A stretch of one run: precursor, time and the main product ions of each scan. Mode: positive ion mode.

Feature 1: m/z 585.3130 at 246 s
m/z 116.9676=831 195.0358=9999 196.0403=312 371.0475=430 524.9880=511

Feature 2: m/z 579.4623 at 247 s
m/z 59.0642=57 95.0868=54 137.1308=87 383.3698=109 480.3673=122 515.4818=539 525.4694=212 543.4828=402 561.4365=131 561.4856=1168 579.4581=9999

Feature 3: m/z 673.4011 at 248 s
m/z 116.9711=1554 195.0345=9203 479.3646=799 613.4198=903 673.3998=9999

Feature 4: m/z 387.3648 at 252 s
m/z 59.0782=340 116.9668=2900 116.9739=956 145.1004=266 193.0200=1994 193.0559=592 195.0351=4980 195.0538=925 205.2145=316 327.0845=3596 369.0456=4182 369.3469=2123 387.3642=9999

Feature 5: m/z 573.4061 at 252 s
m/z 59.0646=783 59.0722=267 195.0335=4687 195.0489=972 573.4064=9999

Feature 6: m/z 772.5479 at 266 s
m/z 184.0731=1573 416.1842=301 417.1884=134 435.3502=53 475.2621=138 476.2531=60 476.2665=126 623.3881=89 652.4053=103 653.4050=244 712.4160=123 713.4124=89 713.4393=126 770.0394=74 770.0742=74 770.1045=89 770.1266=64 772.5430=9999

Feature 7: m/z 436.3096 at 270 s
m/z 111.1180=1570 153.0536=460 195.0354=2600 366.2705=3208 376.2911=4333 436.3099=9999

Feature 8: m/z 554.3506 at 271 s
m/z 217.0183=9999 355.0631=411 371.0942=842 554.3516=1714

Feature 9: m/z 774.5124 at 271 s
m/z 184.0719=5802 652.4083=320 695.4909=441 697.5470=441 703.4683=665 714.4016=1340 715.4537=969 715.4742=671 756.5518=9999 756.6038=958

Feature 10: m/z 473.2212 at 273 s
m/z 147.0208=1313 147.1174=421 165.0309=506 210.9917=342 229.0023=503 305.0339=488 361.0956=1109 417.1587=9999 473.2208=4445

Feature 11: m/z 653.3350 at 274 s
m/z 189.0312=231 323.1835=101 353.1937=422 383.2025=220 391.1052=222 391.1169=1164 417.1565=344 447.1640=1097 447.1833=475 505.1397=378 537.1236=260 548.9836=657 592.9832=273 597.1193=274 653.3314=9999

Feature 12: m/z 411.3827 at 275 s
m/z 67.0591=496 109.1017=2241 127.1130=760 217.0172=9999 267.2708=400 393.3724=775 411.3811=2724

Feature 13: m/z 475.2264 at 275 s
m/z 147.0212=1279 148.0235=413 165.0324=581 166.0359=375 167.0354=390 228.9921=599 362.0995=933 363.1076=1031 417.1596=308 418.1595=1982 418.1769=617 419.1631=9999 475.2233=4350

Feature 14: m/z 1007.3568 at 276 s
m/z 463.0529=98 479.0782=286 895.2310=2927 951.2927=2405 1007.3560=9999

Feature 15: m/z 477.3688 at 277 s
m/z 147.0228=396 213.1630=500 215.1438=1183 223.0527=1587 271.2045=1775 279.1153=2306 305.0320=1579 335.1778=4362 361.0962=3320 417.1591=9999 477.3621=340

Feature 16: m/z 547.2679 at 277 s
m/z 195.0383=1218 232.9780=444 232.9897=1332 324.9023=3405 427.0118=9999 487.0303=1604 547.2690=4082

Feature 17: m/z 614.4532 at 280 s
m/z 195.0381=193 281.0090=308 419.4164=282 496.1494=205 555.3763=5361 614.4497=9999

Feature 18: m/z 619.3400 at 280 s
m/z 271.2017=1326 279.1292=2692 351.1991=755 509.1791=9999 565.2515=1915 619.3336=2004

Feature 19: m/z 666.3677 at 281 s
m/z 433.1519=370 453.1215=312 509.1838=1282 565.2473=901 621.3091=9999 666.3670=8666

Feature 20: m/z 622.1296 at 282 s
m/z 215.1445=660 223.0523=3284 224.0551=1192 271.2059=1345 272.2093=1000 279.1139=2165 280.1186=1208 335.1766=2051 336.1807=1495 397.0583=803 433.1518=1451 434.1559=913 453.1220=3111 454.1269=2916 509.1851=7030 510.1880=9999 565.2474=3312 566.2502=7280

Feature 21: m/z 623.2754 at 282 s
m/z 223.0525=1602 224.0558=1238 272.2093=867 279.1147=1126 280.1184=1343 281.1202=876 335.1774=871 336.1805=1485 337.1838=1062 434.1572=740 435.1584=879 454.1250=2138 455.1279=2541 509.1847=842 510.1883=5425 511.1912=9999 566.2507=2205 567.2537=7708

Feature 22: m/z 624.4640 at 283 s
m/z 223.0516=1408 224.0556=1251 225.0582=965 272.2093=942 280.1181=1201 281.1201=944 336.1816=956 337.1836=1056 435.1581=971 436.1619=752 454.1254=892 455.1293=2340 456.1332=1874 510.1854=1572 511.1904=6751 512.1932=9999 567.2503=3073 568.2552=8770

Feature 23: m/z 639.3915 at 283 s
m/z 223.0520=671 224.0553=381 271.2054=404 272.2090=498 279.1145=642 280.1180=546 335.1776=622 336.1808=792 453.1216=742 454.1255=1170 509.1841=1793 510.1880=3891 565.2468=778 566.2501=3798 620.3398=320 621.3088=503 622.3126=9999 623.3727=446

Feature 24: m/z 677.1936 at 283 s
m/z 223.0516=3488 224.0539=1903 271.2049=929 272.2095=1367 279.1151=2398 280.1187=1625 335.1765=889 336.1812=824 397.0587=1169 398.0667=838 434.1562=1020 453.1195=4267 454.1260=5161 509.1795=4721 510.1848=9999 566.2490=1763 622.3101=3896 622.3303=850

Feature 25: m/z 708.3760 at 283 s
m/z 70.0679=79 88.0774=1236 184.0733=445 271.2023=111 279.1196=101 509.1806=295 621.3097=1291 706.1251=107 708.3743=9999

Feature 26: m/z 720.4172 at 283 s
m/z 83.0863=132 100.1133=1109 184.0751=1231 185.0764=135 279.0073=126 367.0927=133 368.1069=97 538.1484=146 548.1357=118 621.3102=810 630.2385=95 659.2321=97 660.2592=847 678.2706=131 702.5935=117 720.4129=9999

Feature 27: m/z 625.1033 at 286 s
m/z 195.0363=2720 223.0511=613 237.0833=6947 241.1934=478 272.2064=846 279.1082=1713 336.1817=564 431.0359=426 431.1160=2981 431.1333=426 453.1243=2183 509.1587=463 509.1859=6131 511.2014=695 512.1915=1625 565.2472=9999 568.2549=1223 569.2730=1713

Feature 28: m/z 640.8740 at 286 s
m/z 223.0563=304 280.1254=544 454.1298=477 510.1909=1056 511.1958=1286 566.2460=774 567.2487=1307 623.3156=9999 624.3351=305

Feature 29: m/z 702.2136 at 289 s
m/z 73.0496=437 147.0642=414 184.0743=868 207.0304=1012 223.0643=923 267.0020=1115 281.0517=2215 297.0796=1543 341.0151=2047 355.0699=4699 371.1022=4846 429.0906=3930 445.1201=2744 519.1193=583 667.1753=1763 702.2152=9999

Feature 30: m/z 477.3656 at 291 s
m/z 59.0640=5956 59.0902=227 195.0363=206 279.1154=493 394.1728=293 435.3430=616 477.3656=9999

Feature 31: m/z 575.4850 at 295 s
m/z 515.3386=308 540.4695=1262 558.4596=9999 575.4928=4968

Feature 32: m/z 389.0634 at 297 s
m/z 116.9687=3484 134.9783=489 195.0362=9999 371.0551=1477 389.0663=410

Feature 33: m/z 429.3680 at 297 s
m/z 116.9675=505 165.0907=3833 165.1061=933 195.0353=870 195.0462=652 235.0640=1352 371.0513=2099 429.3742=9999

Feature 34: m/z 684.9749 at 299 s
m/z 116.9687=1041 195.0330=5380 393.0367=2505 452.9828=1153 454.9724=3337 472.9445=1570 490.9462=9999 490.9822=1600 630.9873=1360 631.0262=453 649.0100=920

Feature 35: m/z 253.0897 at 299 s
m/z 59.0643=4177 116.9688=8075 134.9790=713 152.9883=359 195.0361=9999 253.0903=892

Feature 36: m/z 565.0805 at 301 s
m/z 116.9683=320 195.0361=2612 268.9494=363 310.9970=488 329.0067=1367 353.0444=409 371.0544=9999 565.0817=978

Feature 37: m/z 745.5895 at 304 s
m/z 184.0737=5180 429.3887=422 463.3317=526 474.4756=533 514.4586=6074 620.0610=305 633.3191=923 638.4613=2610 687.5372=534 689.3872=428 689.4175=357 697.5323=1291 698.5461=215 715.4805=763 727.5866=220 745.5870=9999

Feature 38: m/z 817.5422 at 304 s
m/z 163.1120=1225 184.0696=506 219.1744=2838 364.1870=544 470.2312=1259 475.2602=1243 503.2996=907 514.4583=706 526.2937=1070 576.2656=809 632.3333=4850 688.3956=9999 697.5237=1342 713.4865=1246 744.4603=3041 757.5391=756 759.5601=628 800.5078=1467

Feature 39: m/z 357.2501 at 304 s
m/z 83.0911=771 95.0826=366 118.9214=1494 118.9363=205 135.9295=1096 136.9321=220 162.9435=1526 222.0202=1120 236.2393=433 348.2455=3457 357.2506=9999

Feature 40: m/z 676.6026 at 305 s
m/z 125.0009=398 184.0741=9999 185.0766=2597 658.5355=465 674.4008=315

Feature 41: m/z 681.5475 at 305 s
m/z 124.9998=273 184.0743=2342 185.0765=950 335.1883=146 377.0936=155 433.1562=266 468.4751=237 498.4892=1786 509.1866=773 565.2494=557 621.3125=3025 622.4784=4743 639.3366=283 676.5391=166 681.5530=9999

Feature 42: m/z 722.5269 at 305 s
m/z 86.1011=97 124.9998=78 184.0733=2453 184.1012=141 468.3587=225 622.4854=346 704.5727=184 722.5360=9999

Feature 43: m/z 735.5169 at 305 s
m/z 184.0724=2420 416.3052=440 444.2177=568 459.7802=347 514.4539=489 514.4883=550 552.4731=1394 638.4475=2385 654.4044=828 675.9778=701 676.4639=701 676.5538=2805 677.5456=8754 697.5139=2178 697.5339=2086 697.5562=712 705.5055=2866 735.5259=9999

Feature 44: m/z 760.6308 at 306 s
m/z 71.0747=91 86.0981=687 184.0732=2070 184.0950=90 185.0776=86 185.0939=94 198.0900=287 616.4116=114 641.4406=87 689.5526=388 689.5798=151 702.5036=229 758.2048=63 760.6308=9999

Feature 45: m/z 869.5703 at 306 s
m/z 184.0726=2390 675.5409=9999 869.5739=1597

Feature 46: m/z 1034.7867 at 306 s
m/z 514.4624=749 638.4524=1794 697.5234=9999 1034.7944=7470

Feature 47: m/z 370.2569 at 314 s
m/z 86.0989=257 118.9220=970 121.1024=507 136.9250=1079 162.9483=4245 222.0186=206 239.1424=285 260.2407=149 262.2530=1983 361.2525=3305 361.2827=526 370.2585=9999

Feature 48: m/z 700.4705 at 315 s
m/z 184.0746=9999 517.4115=2658 517.4582=919 602.5142=1983 641.4163=511

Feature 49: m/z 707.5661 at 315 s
m/z 184.0725=176 185.0809=82 494.4900=465 500.4842=281 524.4974=1537 648.4954=1950 677.9805=79 705.3019=80 705.3525=134 707.5643=9999

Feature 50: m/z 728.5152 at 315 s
m/z 125.0024=82 184.0739=2124 369.2654=71 500.4852=165 518.4914=154 540.4749=1980 664.4517=154 664.4688=801 723.5123=99 723.5392=132 726.3057=66 728.5223=9999

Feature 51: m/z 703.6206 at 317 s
m/z 184.0731=9999 185.0762=3214 186.0766=1453 685.5539=367 701.3346=301

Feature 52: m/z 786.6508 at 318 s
m/z 86.0979=584 184.0738=1875 198.0884=257 219.1736=74 350.1745=289 715.5736=382 723.5511=103 726.5033=75 727.4783=128 728.5111=603 728.5698=75 737.6390=57 768.5422=88 768.5746=348 784.0734=133 784.1474=59 786.6415=9999

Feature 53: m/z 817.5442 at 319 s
m/z 195.0361=1429 196.0374=377 217.1563=478 219.1737=3540 346.1773=719 554.3558=574 564.3398=2514 623.3509=776 632.3328=978 664.4728=285 688.3881=1020 690.9897=296 720.5334=2895 744.4512=954 772.5210=576 782.5106=811 800.5062=286 817.5420=9999

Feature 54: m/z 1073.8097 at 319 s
m/z 540.4781=299 664.4614=1573 723.5378=8515 724.5225=277 725.5480=347 1013.6052=328 1070.4492=337 1073.8037=9999

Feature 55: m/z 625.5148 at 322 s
m/z 116.9692=516 195.0354=6127 237.0799=199 265.2514=184 269.2328=186 339.2914=1340 431.3528=291 623.5804=283 625.5181=9999

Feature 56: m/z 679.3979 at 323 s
m/z 59.0642=5282 104.1182=465 124.9998=510 184.0726=9999 185.0735=2273 186.0881=2177 621.3476=3503 621.3682=474

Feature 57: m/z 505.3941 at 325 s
m/z 59.0625=2685 59.0696=2929 59.0861=366 195.0366=776 427.3596=2463 463.4170=1710 505.3937=9999

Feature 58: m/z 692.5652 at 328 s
m/z 184.0726=3664 185.0773=1355 186.0765=1021 187.0806=228 692.5674=9999

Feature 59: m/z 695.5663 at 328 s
m/z 184.0752=451 512.5054=2179 512.5493=147 580.5405=3679 580.5775=313 636.4931=2556 695.5632=9999

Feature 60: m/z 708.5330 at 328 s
m/z 86.0960=58 86.1019=58 184.0723=455 250.2625=65 280.2597=277 346.0020=154 455.8008=309 488.4843=1263 506.4934=1033 525.5145=142 642.4626=157 668.4297=347 678.9913=504 679.0077=162 708.5347=9999

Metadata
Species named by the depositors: Homo sapiens/Rattus norvegicus
This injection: method: QTOF positive mode
Project: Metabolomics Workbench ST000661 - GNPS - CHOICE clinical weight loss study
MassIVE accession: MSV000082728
